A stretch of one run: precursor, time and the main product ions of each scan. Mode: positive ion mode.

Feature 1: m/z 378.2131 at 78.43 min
strong (>30%): 360.253 361.295
medium (5-30%): 100.094 318.181 248.104 343.217 359.263 113.065 114.985 333.184 111.110 97.113 123.100 315.043 279.060 319.381 304.148 320.165 334.318 138.961 155.115 342.362

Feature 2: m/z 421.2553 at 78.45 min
strong (>30%): 403.343
medium (5-30%): 361.186 385.380 363.235 404.313 277.181 295.214 375.319 333.271 155.032 309.069
weak (<5%): 291.172 379.325 362.409 123.058 276.131 247.228 209.192 402.379 127.135 226.984 267.222

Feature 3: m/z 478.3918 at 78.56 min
strong (>30%): 433.291
medium (5-30%): 460.351 461.305
weak (<5%): 418.422

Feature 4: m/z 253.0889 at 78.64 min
strong (>30%): 168.984 108.927
medium (5-30%): 132.963 211.031 126.937 195.036 116.968 100.112 150.974
weak (<5%): 123.081 109.102 235.167 149.133 217.159 123.117 211.154 177.128 137.096 235.145 195.101 179.068 95.086

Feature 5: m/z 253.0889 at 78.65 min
strong (>30%): 210.968 235.139
medium (5-30%): 195.033 193.035 217.214 169.014 207.254
weak (<5%): 197.165 151.072 236.106 177.120 137.142 189.134 123.103 193.879 183.182 225.250 153.082

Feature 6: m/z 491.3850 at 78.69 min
strong (>30%): 473.347
medium (5-30%): 431.344 474.263 433.301 392.266 455.385 446.258 482.917 435.344 403.273 391.367 472.388 417.226 445.291 449.524 333.173
weak (<5%): 461.331 450.218 447.326 337.226 193.011 415.244

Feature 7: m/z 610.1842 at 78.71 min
strong (>30%): 355.070 285.010
medium (5-30%): 221.085 299.062 149.045 281.051 239.095 400.985 415.037 418.997 283.264 344.977
weak (<5%): 100.112 266.999 167.056 225.042

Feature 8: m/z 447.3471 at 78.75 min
strong (>30%): 289.056 141.087 307.177
medium (5-30%): 85.071 99.095 148.989

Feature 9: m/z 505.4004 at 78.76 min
strong (>30%): 487.463
medium (5-30%): 445.457 447.102 496.731 488.393 460.388 469.327 417.153 470.255 373.268 406.198
weak (<5%): 421.273 282.975 389.354 466.474 436.446 221.036 139.082 405.345 298.196 357.159 459.404

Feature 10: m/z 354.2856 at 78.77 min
strong (>30%): 103.094 175.068
medium (5-30%): 337.221

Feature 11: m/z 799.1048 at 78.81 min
strong (>30%): 184.073
medium (5-30%): 429.065 100.112 185.079 146.982 400.871 106.888 786.721 593.302 520.209 142.861 482.561 473.492 710.191 183.889 411.924
weak (<5%): 98.886

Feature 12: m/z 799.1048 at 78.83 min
strong (>30%): 739.567 781.693 780.720 740.588
medium (5-30%): 183.971 782.662 741.571 525.537 553.494 669.227 657.753 753.890 738.637 604.893 538.522 537.618 483.329 754.687 593.497 723.733 763.672 755.889

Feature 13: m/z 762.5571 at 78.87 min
strong (>30%): 100.112 184.073
medium (5-30%): 551.328 607.391 495.266
weak (<5%): 185.077 663.453

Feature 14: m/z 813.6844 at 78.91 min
strong (>30%): 184.023 795.644
medium (5-30%): 628.554
weak (<5%): 753.619 796.696 754.638 755.609 777.713

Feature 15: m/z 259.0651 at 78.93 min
strong (>30%): 241.149 217.074 185.144 242.231
medium (5-30%): 199.240 156.933 231.206 189.199 149.129 214.067 177.097 201.056 161.120 121.107 213.095 224.235 159.088 203.084 97.100 176.174 227.182 217.841

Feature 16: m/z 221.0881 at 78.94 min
strong (>30%): 221.088 118.984 161.031
medium (5-30%): 179.042 104.968 116.968
weak (<5%): 133.000 102.953 136.995 90.953

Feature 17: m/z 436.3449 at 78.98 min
strong (>30%): 391.237 100.075
medium (5-30%): 418.328 419.310
weak (<5%): 324.871 417.456 376.317 323.042 378.345

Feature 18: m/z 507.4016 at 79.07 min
strong (>30%): 462.382 489.399
medium (5-30%): 450.134 490.438 447.284 471.415 448.526 449.362
weak (<5%): 224.958 433.456 253.088 419.331 498.123

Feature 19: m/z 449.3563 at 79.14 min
strong (>30%): 291.211 290.166 431.476 141.079 142.073 309.265 289.274
medium (5-30%): 99.048 308.203 389.213 143.171 100.065 307.305 403.656 391.250 413.393 433.275 430.851 432.374 407.360 149.082
weak (<5%): 151.024

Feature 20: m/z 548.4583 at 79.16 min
strong (>30%): 530.466 449.330 531.435
medium (5-30%): 488.472 448.304 529.776 490.489 475.475 418.360 513.417 306.120 503.300 305.262 493.400 463.278 512.491 447.549 453.358 491.376 348.288 461.272 504.390

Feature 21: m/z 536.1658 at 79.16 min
strong (>30%): 299.062 281.051 149.045 415.037
medium (5-30%): 344.977 359.029 167.056 221.084 223.063 341.018 417.857 100.112 326.966 476.871 239.095
weak (<5%): 225.043 147.066 355.070 320.920 358.845

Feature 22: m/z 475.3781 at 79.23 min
strong (>30%): 419.275 457.435
medium (5-30%): 303.130 289.062 317.256 237.142 307.199 458.382 169.151 141.182 363.224 335.241 417.323 155.153 415.292 321.350 418.428 149.011 387.286 238.159 239.091
weak (<5%): 431.433

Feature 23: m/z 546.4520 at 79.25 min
strong (>30%): 447.391
medium (5-30%): 529.457 528.505
weak (<5%): 511.566 527.623 488.386

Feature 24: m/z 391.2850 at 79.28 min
strong (>30%): 279.088 148.918 113.079
medium (5-30%): 166.945 260.971 373.266
weak (<5%): 233.073 331.226 374.222

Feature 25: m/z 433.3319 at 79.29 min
strong (>30%): 275.071 289.070 141.035 127.056 320.899 322.891 293.152 85.117
medium (5-30%): 307.153 415.384 148.910 99.101 318.927 416.364 208.958
weak (<5%): 210.918 375.157 373.320 414.376 321.873 345.116 289.784

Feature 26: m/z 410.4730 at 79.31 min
strong (>30%): 392.313 393.350 350.320 216.964
medium (5-30%): 352.198 374.378 365.375 369.230 351.270 222.139 375.279 353.223 364.321 311.269 279.238
weak (<5%): 367.371 280.247 325.027 291.233 278.267 137.057 223.076

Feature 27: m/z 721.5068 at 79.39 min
strong (>30%): 703.613 661.489
medium (5-30%): 184.042 663.479 591.498 647.500 704.794 702.930 675.786 677.196 623.622 659.794 533.479 313.313 658.696 685.591 449.326 537.617 633.403 673.455 485.336 605.460

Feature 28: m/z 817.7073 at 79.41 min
strong (>30%): 183.992 799.874
medium (5-30%): 184.958 799.128 800.762 757.654 729.379 186.053
weak (<5%): 758.795 759.929 782.890 677.676 743.833 772.756 774.833 697.772 741.615 773.846 686.288 771.417 781.745 678.642

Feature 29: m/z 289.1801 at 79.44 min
strong (>30%): 271.207 228.841 272.144
medium (5-30%): 230.021 247.109 231.261 227.139 107.097 205.135 253.243 245.119 225.151 97.125 246.258 219.206 179.194 243.255 261.246 211.009
weak (<5%): 201.150 161.144 114.055

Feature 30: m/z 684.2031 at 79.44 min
strong (>30%): 359.029 341.018 149.045 285.010 221.084 225.043
medium (5-30%): 355.070 299.062 239.095 400.985 281.051 167.056 418.997 324.988 267.000 223.063 429.090
weak (<5%): 569.401 100.112 147.066 342.994 109.101

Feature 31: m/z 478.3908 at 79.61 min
strong (>30%): 433.291
medium (5-30%): 478.396 460.373 461.315 432.532
weak (<5%): 418.374 434.131 442.381 420.220

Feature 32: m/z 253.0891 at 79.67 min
strong (>30%): 168.984 108.927
medium (5-30%): 132.963 211.031 126.937 195.036 116.968 100.112 150.973
weak (<5%): 95.086 217.159 109.101 123.081 149.133 211.154 235.167 195.101 121.101 151.112 123.117 193.021 197.118

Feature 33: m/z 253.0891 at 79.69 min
strong (>30%): 210.970 235.124
medium (5-30%): 195.114 193.045 217.218 207.124 179.195
weak (<5%): 169.011 197.142 236.108 177.060 153.129 111.148 123.167

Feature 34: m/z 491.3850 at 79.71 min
strong (>30%): 473.396 431.250
medium (5-30%): 435.248 474.329 392.352 455.440 433.300 403.256 482.904 446.437 379.342 417.322 449.707 333.174 434.368
weak (<5%): 363.313 472.531 445.269 448.452 375.420 349.265 463.488

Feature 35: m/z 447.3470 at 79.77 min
strong (>30%): 289.114 141.080 307.195
medium (5-30%): 85.107 99.127 149.016

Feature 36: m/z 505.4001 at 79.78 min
strong (>30%): 487.415 447.393
medium (5-30%): 488.381 445.462 497.031 489.163 460.348 406.355 459.399 343.301 462.395 463.738 446.296 281.236 417.330 379.278 470.484 464.465 375.338 123.030 418.474 469.525

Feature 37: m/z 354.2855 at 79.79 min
strong (>30%): 103.078 175.062
medium (5-30%): 337.278

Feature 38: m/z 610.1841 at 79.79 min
strong (>30%): 355.070 285.010
medium (5-30%): 221.084 299.062 149.045 281.052 239.095 400.985 415.037 283.264 418.996
weak (<5%): 344.977 100.112 267.000 167.056 225.042

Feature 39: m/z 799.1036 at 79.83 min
strong (>30%): 781.777 780.817 739.767 740.827 184.048
medium (5-30%): 711.692 739.109 657.685 539.694 741.612 763.867 411.192 525.549 782.655 755.660 429.137 710.600 737.880 699.868 704.601 685.582 669.628

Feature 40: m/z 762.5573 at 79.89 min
strong (>30%): 100.112 184.073
medium (5-30%): 551.328 607.392 495.266
weak (<5%): 663.455 185.077 125.000

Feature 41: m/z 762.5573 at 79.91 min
strong (>30%): 663.533
medium (5-30%): 184.037 607.417 744.781
weak (<5%): 745.708 577.592

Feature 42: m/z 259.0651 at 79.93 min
strong (>30%): 241.148 217.080 242.133
medium (5-30%): 199.140 227.282 201.063 231.148 156.890 200.140 175.165 171.065 195.026 189.137 147.000 123.009 113.019 198.073 230.260 213.135
weak (<5%): 223.122 224.129 214.208

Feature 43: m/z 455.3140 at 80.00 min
strong (>30%): 455.311
medium (5-30%): 437.263 438.337 395.193
weak (<5%): 419.404 295.148 397.199 315.154 329.099 367.254 446.923 399.210 325.222 410.393 209.004 395.953 381.180 267.138 377.248 211.051 265.163 213.054

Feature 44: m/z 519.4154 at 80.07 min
strong (>30%): 501.460
medium (5-30%): 502.419 459.439 483.547 461.427 503.207 419.307 445.246 420.320 473.441 431.436 281.183 253.181 255.104 500.440 477.502 313.211 457.557 237.185 395.401 443.292
weak (<5%): 475.403

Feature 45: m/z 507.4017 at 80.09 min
strong (>30%): 462.356 489.432
medium (5-30%): 449.749 447.426 490.374 461.416 448.384 471.394
weak (<5%): 463.269 464.341 377.286 433.361 419.233 488.438 307.238 271.167 407.272 365.444 445.394

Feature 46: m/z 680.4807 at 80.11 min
strong (>30%): 662.535 663.461 624.492
medium (5-30%): 627.078 606.469 620.627 617.529 622.636 608.511 623.536 645.661 486.993 568.481
weak (<5%): 563.588 603.597 621.375 577.433 644.888 607.853 619.548 604.511 593.665

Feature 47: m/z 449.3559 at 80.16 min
strong (>30%): 291.126 290.098 431.357 141.046 142.037 289.122 309.131 308.189
medium (5-30%): 85.091 99.079 389.249 143.071 391.261 307.147 100.125 433.056 413.377 432.237 148.961
weak (<5%): 361.356 392.277 404.214

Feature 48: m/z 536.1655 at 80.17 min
strong (>30%): 299.062 281.051 149.045 415.037
medium (5-30%): 344.977 359.029 167.055 221.084 417.858 341.018 223.063 476.870 100.112 326.965 239.095
weak (<5%): 225.043 147.066 320.920 355.071

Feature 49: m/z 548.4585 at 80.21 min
strong (>30%): 530.422 531.360 449.387
medium (5-30%): 490.238 418.336 305.265 488.270 448.413 512.372 491.303 529.489 475.422 513.367 503.397 306.110 532.166 460.700 463.207 461.451 489.111 467.235 493.286

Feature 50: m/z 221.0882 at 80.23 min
strong (>30%): 221.088 118.984
medium (5-30%): 161.031 179.041
weak (<5%): 104.968 132.999 116.968 160.927 102.953 136.995

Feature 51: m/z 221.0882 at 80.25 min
strong (>30%): 203.203 161.133
medium (5-30%): 163.154 175.200 179.059 204.098 165.086 125.130 123.078 149.123 151.141 179.990 139.071 164.046
weak (<5%): 177.130 135.126 185.175 133.157 111.131 99.048 167.105

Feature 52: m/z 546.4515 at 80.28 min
strong (>30%): 447.294
medium (5-30%): 529.371 528.525
weak (<5%): 487.941 527.682 501.369

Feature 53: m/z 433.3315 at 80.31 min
strong (>30%): 289.098 275.108 141.090 127.077 320.927 322.904 85.105
medium (5-30%): 293.124 415.381 307.189 148.961 99.079 416.349 210.975 318.959
weak (<5%): 373.254 375.359 273.918 345.264 208.890 323.909 322.018

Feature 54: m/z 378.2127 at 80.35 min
strong (>30%): 360.303 361.239 318.242 359.435
medium (5-30%): 320.267 100.106 248.073 319.203 97.121 315.312 343.156 113.029 123.075 333.324 99.074 169.120 342.379 111.131 137.139 183.138 141.034 301.371

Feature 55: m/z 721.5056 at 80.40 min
strong (>30%): 184.073
medium (5-30%): 185.077 100.112 152.031 208.150 222.208 375.450 253.808
weak (<5%): 337.234

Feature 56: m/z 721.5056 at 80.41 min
strong (>30%): 703.662 661.546 663.576
medium (5-30%): 184.150 702.864 575.266 533.487 704.597 662.811 515.490 591.353 311.232 623.579 664.582 485.304 469.397 309.194 645.676 559.649 676.876 507.211 283.199

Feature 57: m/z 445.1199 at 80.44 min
strong (>30%): 429.082
medium (5-30%): 427.351 307.171 341.054 289.153
weak (<5%): 428.461 139.110 385.248 371.225 387.254 195.069 403.409 141.066 426.471

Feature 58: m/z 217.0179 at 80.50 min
strong (>30%): 157.105 199.040 173.001 175.957 155.061
medium (5-30%): 200.102 183.056 175.089 189.092 157.937 158.962 114.035 161.055 185.136 111.114 129.043 184.147 203.146 142.073 213.062
weak (<5%): 187.089 156.124

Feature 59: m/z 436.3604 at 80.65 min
strong (>30%): 391.317 100.114
medium (5-30%): 418.260 419.304 325.008 322.994
weak (<5%): 376.334 378.342 337.415 321.968 324.136 401.315 400.402 377.249 123.090

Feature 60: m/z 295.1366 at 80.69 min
strong (>30%): 237.076 277.150
medium (5-30%): 259.158 235.076 278.058 249.180 253.073 123.018 149.114 221.189 267.299 165.207
weak (<5%): 207.117 239.203 137.109 179.074 263.226 177.094 195.118 135.162 193.155 181.133

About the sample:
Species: Mus musculus
Instrument: LTQ Orbitrap Velos Pro
Treatment: mock inoculation (PBS)
Material: lung
Time: 7 days
Method: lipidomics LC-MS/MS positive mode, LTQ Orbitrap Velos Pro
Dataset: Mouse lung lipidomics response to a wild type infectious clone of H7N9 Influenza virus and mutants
